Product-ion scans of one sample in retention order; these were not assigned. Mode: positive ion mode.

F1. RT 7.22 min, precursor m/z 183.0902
major (> 33 %): 72.937 / 90.947 / 113.963. moderate (8–33 %): 56.942 / 131.974. minor (≤ 8 %): 59.930 / 97.968 / 100.956 / 118.942 / 150.057.

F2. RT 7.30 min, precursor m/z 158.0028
major (> 33 %): 78.997 / 97.007. moderate (8–33 %): 60.986 / 74.937 / 75.935 / 92.948 / 93.946 / 106.992. minor (≤ 8 %): 53.939 / 57.070 / 57.935 / 58.065 / 67.054 / 115.964 / 116.961 / 120.024 / 125.002 / 143.073.

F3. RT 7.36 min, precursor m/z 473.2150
major (> 33 %): 189.052 / 473.216. moderate (8–33 %): 190.060 / 204.076 / 458.192. minor (≤ 8 %): 70.993 / 291.122 / 443.170.

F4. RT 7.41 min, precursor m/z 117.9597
major (> 33 %): 58.065 / 59.073. minor (≤ 8 %): 76.933.

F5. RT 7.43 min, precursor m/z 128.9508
major (> 33 %): 69.044 / 69.934. moderate (8–33 %): 55.934 / 70.941 / 87.944 / 88.952 / 105.955 / 123.965. minor (≤ 8 %): 84.896.

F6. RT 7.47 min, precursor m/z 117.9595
major (> 33 %): 58.065 / 59.073. minor (≤ 8 %): 76.933.

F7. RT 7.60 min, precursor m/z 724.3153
major (> 33 %): 360.095 / 522.151. moderate (8–33 %): 315.061. minor (≤ 8 %): 283.087 / 296.097 / 327.115 / 342.082 / 489.163 / 522.058.

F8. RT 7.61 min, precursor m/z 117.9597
major (> 33 %): 58.065 / 59.073. minor (≤ 8 %): 76.933.

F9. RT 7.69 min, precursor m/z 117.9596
major (> 33 %): 58.065 / 59.073. minor (≤ 8 %): 76.933.

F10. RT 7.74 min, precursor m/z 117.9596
major (> 33 %): 58.065 / 59.073. minor (≤ 8 %): 76.933.

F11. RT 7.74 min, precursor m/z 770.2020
major (> 33 %): 135.044 / 313.016 / 382.050 / 516.086. moderate (8–33 %): 309.112 / 351.031 / 363.031 / 365.047 / 366.055 / 381.041 / 383.058 / 395.058 / 396.066 / 412.061 / 418.071 / 531.109 / 534.096 / 704.131.

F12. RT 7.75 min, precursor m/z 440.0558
major (> 33 %): 160.052 / 192.996 / 208.991 / 236.986. moderate (8–33 %): 135.044 / 194.975 / 212.986 / 220.991 / 223.979 / 280.005. minor (≤ 8 %): 113.057 / 130.042 / 182.003 / 236.016 / 237.009 / 259.873 / 275.005 / 290.312.

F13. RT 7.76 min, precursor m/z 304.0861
major (> 33 %): 208.883 / 226.893. moderate (8–33 %): 106.086 / 162.877 / 179.001 / 180.888 / 190.872. minor (≤ 8 %): 88.076 / 197.012 / 265.159.

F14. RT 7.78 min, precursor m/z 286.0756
major (> 33 %): 160.991 / 179.002 / 197.012. moderate (8–33 %): 127.006. minor (≤ 8 %): 67.054 / 81.070 / 83.913 / 95.086 / 104.059 / 109.101 / 145.018 / 202.017 / 216.010 / 220.027 / 234.900 / 248.036.

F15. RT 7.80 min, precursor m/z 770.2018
major (> 33 %): 135.044 / 313.016 / 382.050 / 516.086 / 522.142. moderate (8–33 %): 245.998 / 351.031 / 360.089 / 365.047 / 381.042 / 383.058 / 395.058 / 396.066 / 397.036 / 412.060 / 418.070 / 531.109 / 534.096.

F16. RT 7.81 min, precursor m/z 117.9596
major (> 33 %): 58.065 / 59.073. minor (≤ 8 %): 76.933.

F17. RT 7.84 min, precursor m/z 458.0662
major (> 33 %): 135.044 / 136.047 / 192.994 / 236.984 / 237.987. moderate (8–33 %): 160.051 / 161.055 / 193.997 / 194.973 / 195.976 / 208.989 / 209.994 / 223.976. minor (≤ 8 %): 211.002 / 224.981 / 253.987 / 254.992 / 276.005.

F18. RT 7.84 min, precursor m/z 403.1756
major (> 33 %): 167.071. moderate (8–33 %): 135.045 / 151.076 / 177.092 / 181.087. minor (≤ 8 %): 82.058 / 107.050 / 146.073 / 186.069 / 273.339 / 390.142.

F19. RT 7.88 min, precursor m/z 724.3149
major (> 33 %): 360.095 / 522.150. moderate (8–33 %): 315.061. minor (≤ 8 %): 154.170 / 184.090 / 283.086 / 296.097 / 327.115 / 342.084 / 417.440 / 489.172.

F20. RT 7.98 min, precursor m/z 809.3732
major (> 33 %): 135.044 / 181.086. moderate (8–33 %): 136.047 / 182.089 / 207.102 / 354.146 / 355.150. minor (≤ 8 %): 133.064 / 163.075 / 166.062 / 187.075 / 195.101 / 201.091 / 208.105 / 233.118 / 338.151 / 369.170 / 370.174.

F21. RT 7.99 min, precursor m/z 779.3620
major (> 33 %): 135.044 / 181.086. moderate (8–33 %): 207.102 / 233.118 / 354.146 / 369.169. minor (≤ 8 %): 133.065 / 151.075 / 161.060 / 163.075 / 166.063 / 177.091 / 187.075 / 193.086 / 195.101 / 201.091 / 247.133 / 338.151.

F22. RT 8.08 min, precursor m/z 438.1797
major (> 33 %): 181.086 / 182.089 / 183.091. moderate (8–33 %): 151.075. minor (≤ 8 %): 152.079 / 153.081.

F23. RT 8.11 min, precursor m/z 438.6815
major (> 33 %): 181.086 / 182.089 / 183.092. moderate (8–33 %): 151.075. minor (≤ 8 %): 152.079 / 153.081.

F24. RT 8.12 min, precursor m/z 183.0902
major (> 33 %): 72.937 / 113.963. moderate (8–33 %): 56.942 / 90.947 / 131.974. minor (≤ 8 %): 59.930 / 97.968 / 100.956 / 150.057.

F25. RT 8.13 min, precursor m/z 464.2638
major (> 33 %): 181.086. moderate (8–33 %): 182.089 / 183.091. minor (≤ 8 %): 151.075.

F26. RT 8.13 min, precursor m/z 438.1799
major (> 33 %): 181.086 / 182.089 / 183.091. moderate (8–33 %): 151.075. minor (≤ 8 %): 152.079 / 153.081.

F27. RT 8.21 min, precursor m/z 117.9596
major (> 33 %): 58.065 / 59.073. minor (≤ 8 %): 59.930 / 76.933 / 94.943 / 95.049.

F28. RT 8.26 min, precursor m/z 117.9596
major (> 33 %): 58.065 / 59.073. minor (≤ 8 %): 76.933 / 94.943.

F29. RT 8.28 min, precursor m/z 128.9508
major (> 33 %): 69.044. moderate (8–33 %): 55.934 / 69.934 / 105.955. minor (≤ 8 %): 55.054 / 56.906 / 58.915 / 70.942 / 88.952 / 89.088.

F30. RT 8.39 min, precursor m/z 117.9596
major (> 33 %): 58.065 / 59.073. minor (≤ 8 %): 76.933 / 94.944.

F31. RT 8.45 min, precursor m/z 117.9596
major (> 33 %): 58.065 / 59.073. minor (≤ 8 %): 76.933 / 94.943.

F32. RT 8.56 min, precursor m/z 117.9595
major (> 33 %): 58.065 / 59.073. minor (≤ 8 %): 59.930 / 76.933 / 94.944 / 95.049.

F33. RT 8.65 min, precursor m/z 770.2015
major (> 33 %): 135.044 / 276.008 / 277.016 / 352.038 / 414.075. moderate (8–33 %): 191.987 / 207.982 / 231.010 / 247.005 / 279.032 / 295.027 / 322.029 / 364.039 / 366.054 / 382.049 / 412.060. minor (≤ 8 %): 149.059 / 383.057.

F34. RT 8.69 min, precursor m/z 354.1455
major (> 33 %): 135.044. moderate (8–33 %): 151.075 / 160.052 / 189.091. minor (≤ 8 %): 145.065 / 161.060 / 174.067 / 175.076 / 176.083 / 191.070 / 201.091 / 203.070.

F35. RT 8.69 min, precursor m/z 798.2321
major (> 33 %): 135.044 / 151.075 / 208.990 / 293.048 / 378.055 / 381.042 / 396.065 / 428.091. moderate (8–33 %): 176.083 / 277.016 / 311.058 / 353.047 / 368.070 / 395.058 / 397.073 / 410.081 / 411.053 / 426.076.

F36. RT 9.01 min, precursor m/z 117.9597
major (> 33 %): 58.065 / 59.073. minor (≤ 8 %): 59.930 / 76.933 / 94.943.

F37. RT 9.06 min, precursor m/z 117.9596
major (> 33 %): 58.065 / 59.073. minor (≤ 8 %): 76.933 / 94.943.

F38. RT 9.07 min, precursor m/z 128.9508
major (> 33 %): 69.044. moderate (8–33 %): 55.934 / 69.933. minor (≤ 8 %): 53.055 / 70.942 / 88.952.

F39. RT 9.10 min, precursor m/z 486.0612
major (> 33 %): 135.044 / 190.062 / 233.081. moderate (8–33 %): 148.051 / 202.062 / 203.070 / 205.086 / 390.019 / 392.034 / 395.022. minor (≤ 8 %): 175.076 / 191.070 / 215.071 / 233.055 / 336.100 / 394.014 / 396.029 / 410.044.

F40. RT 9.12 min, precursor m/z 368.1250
major (> 33 %): 135.044. moderate (8–33 %): 160.052 / 165.055 / 166.062 / 173.060 / 190.062 / 203.070 / 215.071. minor (≤ 8 %): 84.080 / 145.065 / 161.060 / 175.075 / 185.059.

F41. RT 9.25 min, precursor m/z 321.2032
major (> 33 %): 131.049 / 135.044 / 149.060 / 161.060. moderate (8–33 %): 173.060 / 185.060 / 233.096 / 261.182 / 263.107. minor (≤ 8 %): 81.070 / 91.054 / 93.070 / 103.054 / 135.117 / 143.049 / 205.101 / 261.091 / 291.102.

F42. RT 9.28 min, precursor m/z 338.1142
major (> 33 %): 135.044 / 145.064 / 160.052. moderate (8–33 %): 117.070 / 131.049 / 136.051 / 148.052 / 161.059 / 173.059 / 175.075 / 185.060 / 203.070. minor (≤ 8 %): 130.041 / 132.053 / 143.049 / 162.063 / 178.094 / 280.073.

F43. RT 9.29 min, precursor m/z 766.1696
major (> 33 %): 135.044 / 276.008 / 277.016 / 362.023 / 380.034 / 412.060. moderate (8–33 %): 160.051 / 191.986 / 203.070 / 207.982 / 245.997 / 247.005 / 295.026 / 322.028 / 334.028 / 352.038 / 394.050 / 410.045.

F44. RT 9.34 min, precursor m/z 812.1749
major (> 33 %): 135.044 / 277.015 / 363.026 / 380.034 / 381.038 / 412.060 / 413.063. moderate (8–33 %): 136.047 / 160.051 / 203.070 / 204.074 / 207.981 / 276.008 / 278.019 / 334.028 / 362.023 / 410.045 / 411.048.

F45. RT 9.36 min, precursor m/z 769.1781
major (> 33 %): 135.044 / 249.006 / 383.043 / 385.059 / 413.055. moderate (8–33 %): 210.990 / 233.011 / 237.004 / 246.989 / 247.998 / 264.999 / 275.995 / 277.006 / 279.018 / 292.996 / 355.046 / 367.047 / 411.039.

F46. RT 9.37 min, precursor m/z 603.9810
major (> 33 %): 135.044. moderate (8–33 %): 81.033 / 136.052 / 202.062 / 366.039 / 412.045. minor (≤ 8 %): 90.866 / 145.064 / 175.075 / 255.883 / 382.034.

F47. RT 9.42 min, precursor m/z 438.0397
major (> 33 %): 207.982 / 363.026 / 365.005. moderate (8–33 %): 148.052 / 149.055 / 208.985 / 221.961 / 225.993 / 231.982 / 232.985 / 305.076 / 321.017 / 351.998 / 362.023 / 367.022 / 381.036 / 394.011 / 395.016.

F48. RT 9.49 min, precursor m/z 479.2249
major (> 33 %): 479.227. moderate (8–33 %): 307.010 / 322.033 / 406.054 / 421.079 / 423.164. minor (≤ 8 %): 135.044 / 151.074 / 313.321 / 382.081.

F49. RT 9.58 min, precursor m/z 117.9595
major (> 33 %): 58.065 / 59.073. minor (≤ 8 %): 59.930 / 76.933 / 94.943 / 95.049.

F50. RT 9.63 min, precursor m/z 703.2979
major (> 33 %): 657.266 / 658.273 / 685.297 / 703.308. moderate (8–33 %): 497.190 / 556.204 / 557.212 / 629.235 / 630.242 / 633.265 / 659.277. minor (≤ 8 %): 469.159 / 483.174 / 498.199 / 573.242 / 585.245 / 644.257 / 657.135.

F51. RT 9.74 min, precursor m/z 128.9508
major (> 33 %): 69.044. moderate (8–33 %): 55.934 / 69.933. minor (≤ 8 %): 55.054 / 70.942 / 96.960.

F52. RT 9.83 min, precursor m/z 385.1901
major (> 33 %): 98.976 / 116.986 / 134.997 / 297.175 / 339.186. moderate (8–33 %): 135.045 / 211.102 / 279.165 / 295.160 / 321.176. minor (≤ 8 %): 84.960 / 140.003 / 181.087 / 209.087 / 225.117 / 227.096 / 229.112 / 253.112.

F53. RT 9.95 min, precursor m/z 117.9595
major (> 33 %): 58.065 / 59.073. minor (≤ 8 %): 59.930 / 76.933 / 94.943 / 95.049.

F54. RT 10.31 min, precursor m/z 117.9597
major (> 33 %): 58.065 / 59.073. minor (≤ 8 %): 59.930 / 76.933 / 94.943 / 95.049.

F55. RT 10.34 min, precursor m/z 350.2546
major (> 33 %): 105.073 / 115.093 / 133.104 / 143.088 / 171.120. moderate (8–33 %): 87.062 / 91.020 / 107.052 / 109.031 / 135.083. minor (≤ 8 %): 75.026 / 75.891 / 77.041 / 89.059 / 103.058 / 117.073 / 128.088 / 156.120.

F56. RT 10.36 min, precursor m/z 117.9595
major (> 33 %): 58.065 / 59.073. minor (≤ 8 %): 59.930 / 76.933 / 94.943 / 95.049.

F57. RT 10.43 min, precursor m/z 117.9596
major (> 33 %): 58.065 / 59.073. minor (≤ 8 %): 59.930 / 76.933 / 94.944 / 95.049.

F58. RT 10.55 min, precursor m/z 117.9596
major (> 33 %): 58.065 / 59.073. minor (≤ 8 %): 59.930 / 76.933 / 94.943 / 95.049.

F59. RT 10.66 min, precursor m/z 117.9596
major (> 33 %): 58.065 / 59.073. minor (≤ 8 %): 59.930 / 76.933 / 94.943 / 95.049.

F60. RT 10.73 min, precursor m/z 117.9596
major (> 33 %): 58.065 / 59.073. minor (≤ 8 %): 59.930 / 76.933 / 94.943 / 95.049.

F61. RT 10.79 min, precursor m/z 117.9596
major (> 33 %): 58.065 / 59.073. minor (≤ 8 %): 59.930 / 76.933 / 94.943 / 95.049.

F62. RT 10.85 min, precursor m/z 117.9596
major (> 33 %): 58.065 / 59.073. minor (≤ 8 %): 59.930 / 76.933 / 94.943 / 95.049.

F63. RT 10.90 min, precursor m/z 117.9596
major (> 33 %): 58.065 / 59.073. minor (≤ 8 %): 59.930 / 76.933 / 94.943.

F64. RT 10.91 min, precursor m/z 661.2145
major (> 33 %): 539.192 / 557.203 / 574.206. moderate (8–33 %): 429.192 / 473.181 / 501.177 / 527.154 / 529.212 / 530.216 / 540.195 / 546.210 / 615.208. minor (≤ 8 %): 440.195 / 483.163 / 502.214 / 555.187 / 573.198 / 643.200.

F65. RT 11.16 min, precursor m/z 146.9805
major (> 33 %): 64.927. moderate (8–33 %): 79.054 / 105.954 / 123.965. minor (≤ 8 %): 91.054 / 95.049 / 106.065 / 124.015 / 132.069.

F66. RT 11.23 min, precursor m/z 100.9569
major (> 33 %): 59.060. moderate (8–33 %): 60.044. minor (≤ 8 %): 58.028 / 58.065.

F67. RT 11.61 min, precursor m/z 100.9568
major (> 33 %): 59.060. moderate (8–33 %): 60.044. minor (≤ 8 %): 58.028 / 59.032.

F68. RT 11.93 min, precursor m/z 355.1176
major (> 33 %): 135.045. moderate (8–33 %): 131.050 / 161.061 / 214.875 / 308.902. minor (≤ 8 %): 103.054 / 113.964 / 115.964 / 149.060 / 173.060 / 204.890 / 218.870 / 218.905 / 242.869 / 258.866 / 261.093 / 290.891.

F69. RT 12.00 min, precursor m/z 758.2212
major (> 33 %): 149.045 / 281.051 / 299.062 / 359.028. moderate (8–33 %): 91.057 / 167.055 / 221.085 / 225.044 / 239.094 / 262.197 / 285.009 / 341.018 / 344.977 / 355.071 / 415.037. minor (≤ 8 %): 114.072 / 157.922 / 163.146.

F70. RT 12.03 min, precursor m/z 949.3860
major (> 33 %): 727.311. moderate (8–33 %): 573.251 / 575.264 / 699.316 / 709.300 / 710.308 / 759.339 / 787.334. minor (≤ 8 %): 463.247 / 491.247 / 517.224 / 537.281 / 609.247 / 633.267 / 671.317 / 681.293 / 755.309 / 769.322.

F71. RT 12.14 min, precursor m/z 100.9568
major (> 33 %): 59.060. moderate (8–33 %): 60.044. minor (≤ 8 %): 58.029 / 59.032.

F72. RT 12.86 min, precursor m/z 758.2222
major (> 33 %): 149.045 / 225.043 / 281.052 / 299.062 / 344.976 / 359.029. moderate (8–33 %): 91.057 / 167.055 / 221.085 / 227.023 / 239.095 / 285.010 / 341.018 / 355.070 / 415.038. minor (≤ 8 %): 268.977 / 283.030 / 324.986.

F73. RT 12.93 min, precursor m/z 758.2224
major (> 33 %): 149.044 / 281.051 / 299.062 / 344.976 / 359.028. moderate (8–33 %): 91.057 / 167.055 / 221.084 / 225.043 / 239.095 / 285.010 / 341.018 / 355.069 / 415.037. minor (≤ 8 %): 227.022 / 268.977 / 283.030 / 342.997.

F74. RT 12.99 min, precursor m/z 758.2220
major (> 33 %): 149.044 / 281.051 / 299.062 / 344.976 / 359.028. moderate (8–33 %): 91.057 / 167.055 / 221.085 / 225.043 / 227.022 / 239.095 / 285.010 / 341.018 / 355.069 / 415.037. minor (≤ 8 %): 268.979 / 283.032 / 342.996.

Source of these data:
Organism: Piper nigrum
Preparation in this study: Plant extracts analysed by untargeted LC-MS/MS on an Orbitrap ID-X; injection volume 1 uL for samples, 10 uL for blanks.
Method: Orbitrap ID-X, LC-MS/MS
Project: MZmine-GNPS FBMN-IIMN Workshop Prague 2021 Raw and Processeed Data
